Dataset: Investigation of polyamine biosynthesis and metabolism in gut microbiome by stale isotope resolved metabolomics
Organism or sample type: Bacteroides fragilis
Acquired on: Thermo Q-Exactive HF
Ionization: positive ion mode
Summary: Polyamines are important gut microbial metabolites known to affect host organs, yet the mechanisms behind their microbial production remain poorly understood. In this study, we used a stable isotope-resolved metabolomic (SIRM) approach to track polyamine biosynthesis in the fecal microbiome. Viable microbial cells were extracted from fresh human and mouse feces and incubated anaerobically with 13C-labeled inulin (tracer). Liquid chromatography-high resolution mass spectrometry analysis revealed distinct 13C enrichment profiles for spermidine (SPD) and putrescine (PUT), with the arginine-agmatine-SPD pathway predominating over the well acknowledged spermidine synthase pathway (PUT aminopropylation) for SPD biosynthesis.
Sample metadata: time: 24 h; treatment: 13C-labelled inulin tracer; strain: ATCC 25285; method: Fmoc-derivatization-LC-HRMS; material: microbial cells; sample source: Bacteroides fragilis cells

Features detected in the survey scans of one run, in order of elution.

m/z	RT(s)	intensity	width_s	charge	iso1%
498.6723	532	8.6e5	8	-	-
328.3211	533	6.0e6	10	-	-
459.1889	533	2.0e6	11	-	-
446.1791	533	1.3e6	9	-	-
304.8758	533	8.8e5	5	-	-
179.5469	533	7.8e5	10	-	-
188.5521	533	7.6e5	7	-	-
286.5728	533	2.1e6	9	2	45
177.0442	533	1.5e6	9	2	32
168.0389	534	1.0e6	8	-	-
392.0582	535	1.7e6	26	-	-
268.2271	535	1.3e6	12	-	-
370.1286	535	8.1e5	9	-	-
462.2024	536	4.3e6	11	1	36
98.5125	536	3.9e6	11	-	-
102.5096	536	1.1e6	22	-	-
280.0849	536	1.0e6	8	-	-
146.5360	537	1.6e6	8	-	-
405.6044	537	8.0e5	6	2	47
476.1440	538	4.5e6	7	2	49
353.1862	538	3.1e6	13	1	24
279.5832	538	2.3e6	8	-	-
470.1440	538	2.1e6	6	2	54
469.1794	538	2.0e6	8	-	-
167.0857	538	1.8e6	9	-	-
460.2233	538	9.1e5	12	-	-
420.6097	538	7.8e5	5	2	46
426.6097	538	2.1e6	7	2	58
166.0778	538	1.7e6	8	-	-
166.0302	538	1.2e6	8	-	-
154.5221	538	8.8e5	9	-	-
222.0405	538	8.4e5	6	-	-
155.5413	539	4.3e6	8	2	18
223.0591	539	2.4e6	6	2	36
277.5945	539	7.8e5	8	-	-
189.0395	539	3.2e6	8	1	9
158.0440	539	2.9e6	8	-	-
214.0540	539	2.4e6	6	2	28
167.0493	540	7.8e6	8	2	22
367.1178	540	1.6e6	8	1	28
178.5573	540	1.3e6	7	2	32
97.9918	540	1.1e6	22	-	-
148.0969	540	1.0e6	9	-	-
315.1016	540	7.9e5	6	2	47
370.1651	540	2.9e6	10	1	23
113.9640	540	2.4e6	25	-	-
391.2844	540	1.8e6	9	1	31
130.0081	540	1.3e6	17	-	-
176.0546	540	1.1e6	8	-	-
143.9970	540	9.7e5	17	-	-
453.2386	540	8.7e5	11	-	-
133.0319	541	3.5e6	3	-	-
110.0204	541	2.7e6	13	-	-
125.9865	541	1.8e6	24	-	-
493.1376	541	1.7e6	5	2	58
159.0605	541	1.2e6	8	-	-
711.2368	541	9.0e5	4	2	84
243.5727	541	8.4e5	4	-	-
99.5316	542	8.0e6	25	-	-
98.5125	542	5.1e6	9	-	-
111.0395	542	4.9e6	12	-	-
393.2861	542	4.5e6	9	1	24
143.0397	542	4.3e6	24	-	-
102.0343	542	4.0e6	14	-	-
548.2758	542	2.8e6	11	1	34
446.4205	542	2.3e6	8	1	27
542.6722	542	2.0e6	5	2	80
167.0128	542	1.3e6	17	-	-
94.0456	542	1.3e6	20	-	-
314.3417	542	1.2e6	10	1	26
81.5212	542	1.2e6	5	-	-
123.0406	542	1.1e6	18	-	-
309.3265	542	3.8e6	8	1	22
398.2416	542	2.8e6	9	1	25
154.9903	542	2.0e6	20	-	-
82.5377	542	1.9e6	22	-	-
421.3175	542	1.5e6	7	-	-
733.2159	542	9.7e5	7	-	-
747.2034	542	9.2e5	7	1	52
536.6718	542	8.8e5	5	2	73
374.1062	543	4.6e6	7	2	46
302.5770	543	2.7e6	8	2	48
728.2310	543	1.6e6	5	2	89
425.2071	543	1.5e6	9	1	25
553.6650	543	1.1e6	8	-	-
570.2579	543	1.5e6	8	1	46
368.1060	543	1.0e6	8	2	61
104.0533	545	5.1e6	4	-	-
325.0876	545	8.2e5	6	-	-
202.5537	545	7.8e5	8	-	-
559.6658	545	4.0e6	8	2	71
426.0457	545	3.1e6	9	1	23
745.2241	545	3.0e6	6	2	91
483.1916	545	2.1e6	10	1	31
781.1922	545	1.6e6	8	1	46
375.1256	545	1.5e6	8	-	-
743.2456	545	1.2e6	6	-	-
510.1316	545	1.2e6	6	2	77
797.1641	545	1.0e6	7	-	-
190.5441	545	9.5e5	6	-	-
739.2243	545	7.6e5	3	2	74
576.6595	546	7.6e6	6	2	73
410.0832	546	3.4e6	8	1	23
426.3215	546	3.0e6	11	2	62
199.5493	546	1.8e6	4	2	24
767.2026	546	1.7e6	6	-	-
512.3947	546	1.3e6	9	1	34
418.3890	546	1.1e6	12	-	-
152.0706	546	9.8e5	11	-	-
551.6770	546	8.4e5	6	-	-
214.5456	546	7.6e6	8	2	25
211.0572	546	3.2e6	8	2	30
223.5510	546	3.1e6	8	2	20
414.0951	546	3.0e6	9	1	33
213.5265	546	2.2e6	8	2	32
235.0590	546	2.2e6	7	-	-
389.1530	546	1.7e6	9	-	-
213.0544	546	1.1e6	9	-	-
559.1244	546	9.2e5	6	-	-
104.0533	547	5.8e6	6	-	-
762.2188	547	5.0e6	6	2	86
202.0520	547	2.8e6	8	-	-
146.0449	547	2.7e6	9	-	-
205.5406	547	1.4e6	6	-	-
871.4000	547	1.4e6	9	-	-
383.1111	547	9.7e5	6	2	55
245.0043	547	9.0e5	9	-	-
442.0901	547	8.5e5	9	-	-
87.0269	547	8.3e5	7	-	-
328.1366	548	4.7e6	10	1	23
98.5125	548	4.4e6	33	-	-
176.0377	548	3.6e6	9	-	-
568.6710	548	1.3e6	5	2	83
148.0427	548	9.8e5	10	-	-
119.0857	549	2.3e6	3	-	-
372.1486	549	1.2e6	9	-	-
342.3276	549	8.8e5	8	-	-
560.6734	549	4.6e6	5	2	75
746.2302	549	3.4e6	8	2	74
282.2064	549	2.9e6	12	1	25
543.6795	549	1.1e6	5	2	77
344.3345	549	9.9e5	8	-	-
729.2366	549	9.0e5	12	2	101
346.3413	549	7.9e5	8	-	-
581.2196	550	3.4e6	6	-	-
340.3211	550	1.4e6	9	-	-
598.2018	550	1.4e6	5	2	78
358.1201	550	9.6e5	6	2	49
375.1139	550	6.5e6	5	2	44
412.6426	550	7.9e5	5	2	56
730.2464	551	3.9e6	5	2	89
119.0857	551	3.8e6	2	-	-
452.1167	551	1.5e6	10	-	-
203.0526	551	1.5e6	7	-	-
400.1337	551	1.1e6	10	-	-
396.1125	551	1.1e6	10	-	-
286.5909	551	1.0e6	5	-	-
527.1525	551	9.4e5	6	-	-
435.0517	551	8.1e5	13	-	-
107.0859	551	7.8e5	12	-	-
774.3473	552	7.0e6	13	1	55
210.5693	552	3.1e6	11	-	-
230.5809	552	2.6e6	9	-	-
754.3718	552	1.9e6	9	-	-
295.1177	552	1.4e6	11	-	-
395.6600	552	1.4e6	8	2	53
423.1496	552	1.4e6	10	-	-
455.1657	552	1.3e6	10	1	36
536.6990	552	1.2e6	6	2	71
377.2983	552	9.4e5	10	-	-
428.1288	552	9.3e5	7	-	-
365.1022	552	8.4e5	4	-	-
735.2281	552	8.1e5	9	1	57
412.0838	552	7.7e5	9	-	-
433.2415	552	4.2e6	10	-	-
281.1384	552	4.1e6	11	-	-
581.7212	552	2.3e6	7	2	112
135.0805	552	2.2e6	10	-	-
374.1862	552	1.5e6	9	1	37
435.1003	552	1.5e6	11	-	-
602.7620	552	1.2e6	6	2	109
443.0945	552	1.1e6	11	-	-
419.1278	552	1.1e6	10	-	-
92.0374	552	9.9e5	49	-	-
119.0858	553	5.1e6	8	-	-
218.0537	553	2.0e6	11	-	-
397.2010	553	1.8e6	11	-	-
396.6561	553	1.7e6	6	2	57
711.2734	553	1.5e6	6	1	48
531.2740	553	1.0e6	7	-	-
575.2523	553	9.1e5	10	2	69
714.2604	553	6.9e6	5	2	91
753.3685	553	6.3e6	9	-	-
219.5747	553	5.3e6	10	-	-
454.1707	553	5.1e6	10	-	-
376.2952	553	5.0e6	13	-	-
566.2308	553	3.8e6	6	2	58
372.3473	553	3.4e6	10	-	-
207.5649	553	3.3e6	10	-	-
117.0743	553	3.2e6	9	-	-
